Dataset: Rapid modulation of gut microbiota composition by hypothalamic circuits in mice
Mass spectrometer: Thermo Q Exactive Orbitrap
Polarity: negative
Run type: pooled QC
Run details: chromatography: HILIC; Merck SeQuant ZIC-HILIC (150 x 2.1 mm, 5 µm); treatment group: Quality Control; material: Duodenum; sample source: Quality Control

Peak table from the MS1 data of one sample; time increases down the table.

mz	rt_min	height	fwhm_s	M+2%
90.993	0.29	4.3e4	60	-
82.972	0.40	4.0e5	13	-
246.988	0.40	6.4e4	39	-
223.900	0.40	4.8e4	43	-
356.172	0.40	3.6e4	39	-
90.982	0.46	1.2e5	20	-
134.037	0.46	4.3e4	43	-
135.021	0.46	4.0e4	26	-
152.011	0.51	3.0e4	20	-
121.945	0.57	7.1e5	13	-
82.972	0.57	4.0e5	43	-
183.005	0.57	1.5e5	26	-
68.996	0.62	8.9e5	16	-
66.010	0.62	4.0e5	16	-
182.983	0.62	3.6e5	16	-
132.993	0.73	7.3e5	13	-
90.981	0.73	1.2e5	26	-
183.001	0.73	1.0e5	39	-
405.195	0.78	2.8e5	10	-
333.171	0.78	2.0e5	24	-
351.182	0.78	1.2e5	24	-
84.991	0.78	5.7e4	46	-
467.299	0.84	8.5e5	10	-
279.233	0.90	7.8e5	14	-
565.285	0.90	5.2e5	13	-
361.202	0.90	3.9e5	10	-
325.239	0.90	2.7e5	20	-
347.187	0.90	1.4e5	20	-
283.264	0.90	9.3e4	20	-
353.270	0.90	8.5e4	20	-
401.292	0.95	6.8e5	17	-
375.185	0.95	6.0e5	20	-
393.193	0.95	5.7e5	20	-
389.201	0.95	5.6e5	13	-
391.179	0.95	5.2e5	14	-
377.198	0.95	5.0e5	14	-
375.276	0.95	4.4e5	14	-
363.182	0.95	3.3e5	14	-
390.250	0.95	3.3e5	14	-
447.276	0.95	2.5e5	20	-
391.263	0.95	2.5e5	17	-
379.213	0.95	2.0e5	17	-
407.211	0.95	2.0e5	13	-
379.177	0.95	1.9e5	10	-
255.233	0.95	1.2e5	20	-
365.247	0.95	8.9e4	17	-
349.166	0.95	7.8e4	30	-
321.211	1.01	8.4e5	14	-
349.241	1.01	3.0e5	17	-
187.098	1.01	3.0e5	20	-
79.957	1.01	1.2e5	20	-
165.057	1.01	5.3e4	27	-
79.955	1.01	4.7e4	27	-
277.123	1.07	9.2e5	14	-
515.266	1.07	4.1e5	10	-
510.253	1.07	4.0e5	14	-
124.576	1.07	1.9e5	10	-
150.992	1.07	9.7e4	14	-
331.122	1.12	7.3e5	10	-
313.099	1.12	5.5e5	27	37
278.107	1.12	2.1e5	14	-
376.235	1.12	1.3e5	17	-
132.050	1.12	1.0e5	17	-
178.978	1.12	7.9e4	23	-
118.905	1.12	6.3e4	13	-
82.947	1.12	4.6e4	20	-
340.119	1.18	8.6e5	17	-
148.045	1.18	7.6e5	10	-
141.925	1.18	7.2e5	13	-
315.127	1.18	6.1e5	13	-
138.021	1.18	4.4e5	20	-
185.083	1.18	3.7e5	17	-
121.006	1.18	3.1e5	26	-
395.208	1.18	1.8e5	20	-
118.017	1.18	1.5e5	29	-
129.032	1.18	7.4e4	16	-
126.021	1.18	7.3e4	13	-
136.053	1.18	7.0e4	16	-
280.061	1.18	6.7e4	13	-
153.032	1.18	6.6e4	13	-
140.011	1.18	6.2e4	16	-
271.228	1.23	7.5e5	13	-
281.099	1.23	5.4e5	16	-
61.986	1.23	4.8e5	16	-
171.067	1.23	2.9e5	13	-
267.160	1.23	2.4e5	10	-
233.155	1.23	1.2e5	13	-
156.006	1.23	5.9e4	13	-
126.906	1.23	5.8e4	13	-
416.265	1.23	5.5e4	24	-
125.037	1.23	4.8e4	13	-
166.995	1.29	9.9e5	23	-
125.930	1.29	9.3e5	16	-
218.966	1.29	6.3e5	16	-
101.025	1.29	4.0e5	10	-
227.129	1.29	3.8e5	13	-
185.119	1.29	3.1e5	13	-
392.229	1.29	2.6e5	13	-
79.957	1.29	2.3e5	23	-
436.255	1.29	1.9e5	16	-
220.963	1.29	1.8e5	23	-
164.073	1.29	8.6e4	13	-
110.977	1.29	6.6e4	16	-
169.088	1.29	6.6e4	20	-
285.171	1.34	9.0e5	10	-
287.036	1.34	8.7e5	13	-
201.114	1.34	6.4e5	16	-
137.026	1.34	6.1e5	23	-
159.067	1.34	4.2e5	23	-
371.244	1.34	3.7e5	10	-
134.001	1.34	3.6e5	16	-
387.239	1.34	3.6e5	13	-
211.098	1.34	3.4e5	13	-
145.088	1.34	2.8e5	10	-
227.093	1.34	2.7e5	16	-
348.167	1.34	1.7e5	10	-
299.150	1.34	1.6e5	26	-
383.207	1.34	1.6e5	29	-
347.187	1.34	1.5e5	10	-
369.229	1.34	1.3e5	13	-
126.953	1.34	1.3e5	19	-
269.139	1.34	1.1e5	16	-
471.311	1.34	9.9e4	16	-
161.083	1.40	9.9e5	13	-
133.015	1.40	8.5e5	13	-
389.255	1.40	7.1e5	13	-
283.155	1.40	5.7e5	10	-
144.925	1.40	4.7e5	13	-
214.109	1.40	4.5e5	23	-
349.202	1.40	2.7e5	10	-
134.896	1.40	2.3e5	33	-
100.935	1.40	2.1e5	26	-
94.005	1.40	1.8e5	10	-
191.011	1.40	1.2e5	29	-
381.192	1.40	1.1e5	40	-
135.021	1.40	1.1e5	10	-
361.202	1.45	6.9e5	33	-
216.125	1.45	6.5e5	13	-
204.067	1.45	5.3e5	10	-
161.047	1.45	5.0e5	13	-
182.997	1.45	4.6e5	26	-
156.068	1.45	3.8e5	23	-
176.040	1.45	3.5e5	10	-
173.083	1.45	3.1e5	26	-
140.037	1.45	6.4e4	39	-
142.052	1.51	5.5e5	13	-
96.961	1.51	4.9e5	13	-
138.972	1.51	4.3e5	26	-
398.201	1.51	4.3e5	19	-
403.235	1.51	3.6e5	13	-
249.044	1.51	3.3e5	10	-
87.009	1.51	3.2e5	16	-
391.179	1.51	3.0e5	16	-
243.124	1.51	2.9e5	10	-
125.002	1.51	2.6e5	13	-
217.108	1.51	2.6e5	16	-
80.964	1.51	2.4e5	29	-
116.908	1.51	2.1e5	19	-
171.079	1.51	2.0e5	16	-
151.041	1.51	1.7e5	13	-
183.005	1.51	1.4e5	33	-
187.062	1.51	1.3e5	26	-
372.185	1.56	8.1e5	13	-
175.062	1.56	4.9e5	16	-
416.210	1.56	3.2e5	10	-
583.295	1.56	2.5e5	20	-
409.190	1.56	2.5e5	20	-
353.034	1.61	4.7e5	13	-
233.049	1.61	4.1e5	13	-
188.950	1.61	3.9e5	23	-
397.224	1.61	1.3e5	20	-
204.982	1.67	9.6e5	13	-
208.986	1.67	9.0e5	10	-
385.187	1.67	8.2e5	10	-
260.023	1.67	6.8e5	13	-
401.219	1.67	6.3e5	26	-
236.005	1.67	6.1e5	20	-
469.280	1.67	3.0e5	13	-
413.218	1.67	3.0e5	10	-
391.270	1.67	1.6e5	13	-
75.009	1.67	1.3e5	33	-
243.968	1.67	1.2e5	20	-
169.063	1.67	9.6e4	16	-
138.032	1.67	7.0e4	13	-
133.052	1.72	1.0e6	16	-
128.934	1.72	7.6e5	23	-
261.007	1.72	6.5e5	10	-
388.180	1.72	3.9e5	10	-
174.078	1.72	3.1e5	23	-
91.001	1.72	3.0e5	59	-
311.023	1.72	2.7e5	10	-
139.008	1.72	2.2e5	10	-
300.057	1.72	1.5e5	13	-
511.272	1.72	8.6e4	16	-
72.993	1.72	6.7e4	26	-
174.024	1.72	5.4e4	13	-
343.176	1.78	8.4e5	10	-
188.094	1.78	6.8e5	13	-
187.026	1.78	6.8e5	13	-
344.182	1.78	5.6e5	10	-
